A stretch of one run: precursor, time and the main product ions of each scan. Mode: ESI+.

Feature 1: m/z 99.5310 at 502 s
79.019	541
86.987	364
87.003	364
88.023	354
96.010	395
97.011	999
97.872	354

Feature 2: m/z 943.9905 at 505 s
204.083	138
211.923	142
264.266	133
265.276	213
312.219	124
336.066	124
614.644	120
793.909	266
800.908	146
943.995	999

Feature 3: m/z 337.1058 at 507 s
160.989	999
170.985	787
177.161	757
202.958	848
249.893	636
252.907	787
260.947	666
266.968	848
283.267	636
331.213	727

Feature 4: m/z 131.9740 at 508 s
89.002	515
106.014	500
109.021	609
111.021	999
112.965	343
113.964	656
121.020	359
126.921	468
131.976	983

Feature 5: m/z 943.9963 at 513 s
274.814	143
366.140	241
381.075	178
424.046	152
444.415	147
488.569	138
688.556	147
800.904	192
888.421	156
944.000	999

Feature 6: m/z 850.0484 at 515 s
251.781	57
497.087	62
558.924	54
664.274	57
675.967	102
749.983	54
808.000	999
808.997	167
810.006	52
850.046	525

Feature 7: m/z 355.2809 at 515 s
95.015	999
147.081	673
173.099	673
176.975	630
198.923	608
235.130	608
239.966	608
304.895	717
310.923	652
331.302	955

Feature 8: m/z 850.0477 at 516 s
245.934	61
339.941	110
523.955	51
543.967	69
563.965	63
675.976	146
772.378	52
808.001	999
809.003	257
850.047	407

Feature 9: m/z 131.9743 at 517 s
86.097	344
87.929	356
97.007	310
100.016	436
106.015	999
110.959	356
111.020	666
112.018	494
113.965	758
131.972	562

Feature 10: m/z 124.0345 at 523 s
102.948	718
108.956	780
109.024	999
113.961	718
116.971	718

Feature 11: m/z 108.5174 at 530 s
86.009	288
87.005	999
90.003	247
94.012	340
95.987	463
96.008	278
98.015	814
99.943	124
100.012	402
106.017	309

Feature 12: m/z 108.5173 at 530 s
78.000	264
87.003	999
96.009	390
98.015	170
106.016	390

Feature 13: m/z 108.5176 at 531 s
86.006	448
96.008	999
97.008	299
99.011	236
105.995	157

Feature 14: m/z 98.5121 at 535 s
87.005	437
96.008	999
97.012	291

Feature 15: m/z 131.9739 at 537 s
78.998	611
86.096	916
88.004	888
90.902	555
97.005	805
111.024	777
113.955	389
118.023	805
119.987	999

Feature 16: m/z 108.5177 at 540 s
81.073	205
86.004	280
87.006	999
96.008	458
96.992	159
97.009	299
98.018	308
100.011	187

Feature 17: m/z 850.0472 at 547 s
87.046	34
278.965	34
319.931	39
523.971	38
543.973	64
807.997	999
808.918	37
809.009	140
846.576	51
850.046	399

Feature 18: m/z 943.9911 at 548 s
234.991	156
265.271	195
366.136	244
648.885	151
792.957	185
801.905	141
822.721	151
836.681	141
939.960	278
944.000	999

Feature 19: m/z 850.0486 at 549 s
173.994	57
264.267	91
451.960	52
543.959	58
563.973	59
675.979	97
808.000	999
809.010	120
840.353	71
850.045	411

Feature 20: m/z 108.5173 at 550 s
87.008	479
96.006	999
97.012	520
98.011	178
101.009	410
105.015	397
106.013	424

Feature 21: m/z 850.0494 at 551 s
245.936	115
339.941	62
444.264	57
523.955	73
675.984	285
805.527	67
807.858	80
808.003	999
809.002	242
850.056	424

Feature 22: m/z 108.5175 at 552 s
87.004	281
96.009	999
97.015	351
98.009	250
105.014	203
107.015	172

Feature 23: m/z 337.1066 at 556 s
139.889	120
143.999	145
172.980	120
186.014	120
250.947	130
290.891	225
315.063	190
326.952	150
332.843	240
337.102	999

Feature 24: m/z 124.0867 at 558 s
100.030	278
124.086	999

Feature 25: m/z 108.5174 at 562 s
86.000	333
87.005	999
95.011	304
96.008	361
98.014	352
99.944	238

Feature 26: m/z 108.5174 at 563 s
86.005	153
87.508	111
89.506	157
95.512	310
97.516	130
98.512	999
101.011	130
106.526	171
108.518	176

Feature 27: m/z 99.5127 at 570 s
74.935	204
78.997	217
79.017	184
84.944	118
87.005	539
87.122	171
88.002	552
89.004	230
97.009	999
97.029	263

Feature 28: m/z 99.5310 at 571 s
77.998	165
87.004	386
88.003	125
95.980	159
96.008	999
97.011	329
97.032	449
98.009	176

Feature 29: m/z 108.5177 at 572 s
94.287	102
98.513	999
99.514	279
105.016	148
108.519	81

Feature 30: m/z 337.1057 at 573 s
80.946	114
111.119	76
124.036	79
164.929	91
203.011	136
231.902	87
301.026	83
305.014	140
331.217	121
337.102	999

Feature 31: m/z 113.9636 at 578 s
90.945	119
95.084	174
99.006	608
100.007	652
100.949	282
108.015	261
113.963	999

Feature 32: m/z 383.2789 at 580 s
192.911	62
220.875	81
226.876	65
321.810	91
337.673	97
338.341	81
360.247	65
361.198	94
363.779	65
383.279	999

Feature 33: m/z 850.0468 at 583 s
248.922	61
543.965	60
562.963	50
563.966	55
655.981	59
675.982	131
807.999	999
809.007	208
810.011	46
850.045	437

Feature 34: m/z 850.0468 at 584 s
87.044	42
233.160	48
558.527	51
563.961	43
675.989	94
695.998	97
807.913	79
808.003	999
809.002	230
850.052	489

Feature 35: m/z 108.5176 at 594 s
85.946	295
86.004	352
87.005	999
97.030	338
97.966	450
98.012	295

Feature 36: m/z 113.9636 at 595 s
74.938	470
86.060	294
90.001	705
90.948	490
90.997	607
99.006	999
100.007	607
102.016	627

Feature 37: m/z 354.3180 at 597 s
83.021	131
107.038	148
142.116	131
147.084	118
191.021	135
210.924	126
221.925	161
331.303	698
332.304	144
354.320	999

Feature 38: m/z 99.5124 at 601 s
77.019	184
78.998	112
87.005	367
88.005	418
88.025	178
92.948	112
96.009	229
97.010	999
97.027	571
98.006	250

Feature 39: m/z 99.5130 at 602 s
79.014	86
88.003	76
88.025	152
89.952	172
96.011	71
97.010	999
97.028	142
98.007	127

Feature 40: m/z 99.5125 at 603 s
74.930	71
88.003	360
88.021	275
89.949	71
91.940	85
96.009	219
96.970	71
97.010	999
98.005	88

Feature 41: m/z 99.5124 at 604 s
79.020	101
88.002	134
96.012	453
97.010	999
98.007	126

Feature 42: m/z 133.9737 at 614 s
92.902	108
101.896	144
110.869	90
112.013	162
113.021	122
115.964	180
118.968	108
122.962	90
133.975	999

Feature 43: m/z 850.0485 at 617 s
579.538	31
675.976	120
693.987	35
696.002	33
808.002	999
808.826	31
808.998	148
850.043	401

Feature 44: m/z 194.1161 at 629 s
96.081	102
135.048	295
151.079	87
151.937	55
155.976	83
172.975	67
178.986	87
189.960	94
194.119	999

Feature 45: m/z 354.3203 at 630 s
75.027	114
95.012	201
133.973	114
313.297	215
314.293	126
331.302	999
331.826	117
332.307	181
349.319	181
354.319	957

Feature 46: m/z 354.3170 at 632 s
117.071	204
313.299	286
315.862	132
331.301	999
331.865	101
332.302	276
333.301	138
349.329	182
350.314	126
354.315	914

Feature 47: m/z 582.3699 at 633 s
87.044	96
200.123	147
284.850	35
287.190	62
513.599	46
529.186	37
538.520	37
579.897	172
580.397	157
582.368	999

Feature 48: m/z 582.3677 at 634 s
87.043	164
117.095	44
200.125	32
208.109	33
542.816	43
557.524	35
559.875	40
578.759	33
579.886	136
582.370	999

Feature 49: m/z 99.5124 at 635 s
88.004	472
97.010	999
98.005	207

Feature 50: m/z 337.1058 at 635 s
120.959	91
156.132	110
224.180	154
267.012	135
274.836	96
288.872	72
295.214	154
295.292	82
321.323	163
337.105	999

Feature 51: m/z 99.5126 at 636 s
74.928	47
78.968	39
88.005	189
89.946	42
96.010	88
97.009	999
98.007	201

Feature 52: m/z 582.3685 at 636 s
87.043	49
177.977	40
184.892	49
287.185	52
337.130	59
357.807	34
452.693	40
579.886	66
580.395	143
582.368	999

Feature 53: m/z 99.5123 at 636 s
88.003	641
88.023	241
93.956	117
96.007	83
97.010	999
97.987	165
98.007	207

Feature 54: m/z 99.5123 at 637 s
76.933	77
87.004	131
88.006	393
88.025	154
96.011	140
96.977	154
97.010	999
98.007	131

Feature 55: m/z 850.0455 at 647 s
140.067	36
309.970	43
317.933	69
431.953	40
543.946	43
583.972	39
675.985	88
808.000	999
808.990	137
850.048	447

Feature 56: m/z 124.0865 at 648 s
83.060	51
102.944	61
115.963	77
116.972	256
118.041	80
124.089	999

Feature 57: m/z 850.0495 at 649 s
232.920	37
339.937	40
451.955	33
564.975	39
655.990	41
675.994	62
766.515	38
808.004	999
808.997	206
850.050	344

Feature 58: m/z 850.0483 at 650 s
245.929	54
248.927	46
563.970	48
655.971	65
675.984	107
807.919	46
807.999	999
809.006	161
846.639	60
850.047	280

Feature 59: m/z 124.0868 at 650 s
116.969	50
124.088	999

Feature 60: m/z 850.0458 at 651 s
254.970	34
416.277	38
523.956	39
563.980	35
675.983	115
694.005	39
808.002	999
808.998	153
846.578	37
850.042	313

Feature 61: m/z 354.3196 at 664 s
79.023	228
93.036	182
95.017	449
117.078	135
205.810	143
313.290	240
331.300	999
332.296	217
349.306	147
354.320	910

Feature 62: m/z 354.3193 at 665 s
113.077	197
117.072	115
133.971	168
195.137	97
216.922	91
288.864	85
331.303	937
332.309	162
349.315	289
354.316	999

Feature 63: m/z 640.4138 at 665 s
87.044	100
101.099	38
172.798	49
203.052	27
287.181	52
294.050	41
391.312	34
637.936	171
638.427	108
640.410	999

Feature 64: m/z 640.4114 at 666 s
81.031	24
87.043	105
229.152	22
422.039	25
515.279	21
617.396	51
637.872	45
637.933	139
638.438	171
640.408	999

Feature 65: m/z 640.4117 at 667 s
81.029	21
87.042	31
88.048	23
258.156	30
261.163	20
424.738	20
476.425	19
637.929	207
638.439	120
640.410	999

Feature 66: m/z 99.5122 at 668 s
79.017	60
87.005	147
87.958	120
88.006	45
89.948	42
94.944	62
97.010	999
98.006	87

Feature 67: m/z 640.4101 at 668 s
87.044	104
99.119	20
177.119	22
346.801	22
408.030	22
490.300	22
616.956	21
637.931	215
638.429	47
640.412	999

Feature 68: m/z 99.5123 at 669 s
80.934	71
83.077	71
86.938	47
88.009	124
97.011	999

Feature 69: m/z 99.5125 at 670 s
88.002	409
89.007	188
97.009	999
98.001	89

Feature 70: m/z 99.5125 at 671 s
78.997	97
79.021	92
87.006	141
88.004	357
88.999	370
92.949	92
97.009	999
97.128	145

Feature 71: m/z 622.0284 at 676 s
190.903	52
227.925	35
247.931	48
309.956	33
329.965	35
331.950	42
477.991	39
619.369	133
620.385	41
622.027	999

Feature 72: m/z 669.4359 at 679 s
87.043	49
208.106	29
480.293	22
643.897	27
646.421	22
666.615	21
666.953	244
667.459	154
667.893	30
669.432	999

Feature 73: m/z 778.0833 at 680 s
126.056	180
179.032	199
204.078	236
243.943	227
245.941	236
264.267	393
274.093	204
367.149	240
693.987	999
778.087	643

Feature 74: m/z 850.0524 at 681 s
245.941	58
543.952	72
563.956	91
675.983	77
693.988	54
807.933	119
808.001	999
808.997	229
810.009	68
850.044	581

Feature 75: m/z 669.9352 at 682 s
87.043	285
216.918	34
229.140	67
535.358	42
589.358	42
646.429	95
666.956	415
667.462	284
667.977	151
669.930	999

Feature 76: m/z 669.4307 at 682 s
79.061	23
81.030	41
87.044	108
139.071	21
300.143	24
460.282	30
620.750	23
666.954	210
667.450	117
669.432	999

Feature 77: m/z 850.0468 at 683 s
163.855	45
319.930	79
543.963	70
563.971	57
675.986	49
807.861	68
808.000	999
808.938	53
809.005	129
850.048	243

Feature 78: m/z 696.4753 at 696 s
87.042	246
200.124	179
316.710	114
374.747	108
566.076	100
675.445	141
684.244	97
693.495	198
693.997	97
696.483	999

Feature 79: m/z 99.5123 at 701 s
83.082	71
88.003	121
97.008	999
97.065	64

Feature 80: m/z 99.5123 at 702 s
88.005	348
97.009	999
97.995	121

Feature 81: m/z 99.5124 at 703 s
74.936	74
78.999	93
88.003	211
96.990	109
97.011	999
97.130	109
98.008	102

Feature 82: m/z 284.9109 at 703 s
116.974	244
228.892	506
233.896	257
238.881	364
243.868	240
246.918	236
256.893	330
261.892	999
263.889	214
279.905	630

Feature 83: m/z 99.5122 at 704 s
87.966	48
89.002	68
97.009	999
98.008	64

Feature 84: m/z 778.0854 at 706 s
117.092	454
175.131	267
186.075	272
215.145	399
366.141	353
693.991	999
736.002	308
736.046	278
737.032	409
778.095	494

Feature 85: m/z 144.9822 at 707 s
99.046	60
116.971	74
117.957	83
117.980	74
121.965	999
123.944	71
123.961	71
128.067	97
135.971	171
144.981	575

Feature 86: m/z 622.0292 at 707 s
80.946	46
184.890	46
267.946	42
268.925	45
289.938	42
476.001	51
540.016	59
619.369	197
620.393	44
622.031	999

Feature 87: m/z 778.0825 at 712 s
126.058	120
190.899	129
244.171	155
315.953	126
561.969	209
690.464	146
693.989	999
736.040	269
776.549	123
778.084	198

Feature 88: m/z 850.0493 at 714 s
269.934	46
368.974	50
451.948	47
523.954	46
675.976	158
808.004	999
809.001	240
813.334	44
816.571	52
850.051	485

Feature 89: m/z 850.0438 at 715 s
245.935	64
247.927	61
451.954	74
543.970	77
563.967	79
675.986	71
676.967	63
807.995	999
809.003	187
850.046	427

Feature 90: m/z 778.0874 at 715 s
93.070	156
126.052	160
184.071	212
234.180	152
264.269	164
398.389	204
693.992	999
736.032	563
737.030	168
778.084	368

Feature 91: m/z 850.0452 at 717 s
451.952	37
543.968	39
655.963	44
675.990	73
694.009	57
807.923	69
807.999	999
809.000	115
846.617	40
850.044	330

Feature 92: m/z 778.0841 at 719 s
117.090	160
168.064	135
184.073	181
204.086	171
233.176	231
429.943	135
693.993	999
694.973	135
736.037	444
778.090	579

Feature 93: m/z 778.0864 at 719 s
117.092	116
205.116	151
233.171	98
307.307	104
388.193	139
605.545	104
693.998	999
694.992	214
736.049	182
778.091	240

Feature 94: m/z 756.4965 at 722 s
87.044	81
184.072	48
203.126	20
711.957	28
733.494	31
733.981	44
734.488	16
754.013	283
754.517	196
756.494	999

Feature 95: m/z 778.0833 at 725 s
81.029	217
177.021	130
184.072	180
203.134	127
287.185	155
693.990	999
694.979	121
725.503	152
736.023	149
778.072	217

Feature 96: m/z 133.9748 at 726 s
74.937	219
92.945	149
95.072	189
98.009	154
111.015	159
113.018	169
114.021	169
115.964	999
128.929	179
133.973	512

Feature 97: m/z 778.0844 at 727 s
117.092	114
219.782	141
243.944	126
284.296	108
346.225	117
605.558	138
693.987	999
694.992	193
736.044	185
755.971	129

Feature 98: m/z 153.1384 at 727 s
88.006	120
97.010	204
106.016	97
110.017	107
110.986	113
111.014	133
112.995	87
113.019	94
135.921	84
153.141	999

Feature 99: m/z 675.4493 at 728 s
99.077	40
157.124	60
206.139	82
253.251	46
264.182	57
603.657	41
652.947	73
672.976	83
673.476	105
675.448	999

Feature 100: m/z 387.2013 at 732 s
139.149	141
165.019	141
268.154	167
283.151	137
284.814	116
341.190	141
361.825	146
384.008	141
385.279	382
387.199	999

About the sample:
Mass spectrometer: maXis
Sample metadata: run type: blank
Study: CalTech murine model autism study
Tags: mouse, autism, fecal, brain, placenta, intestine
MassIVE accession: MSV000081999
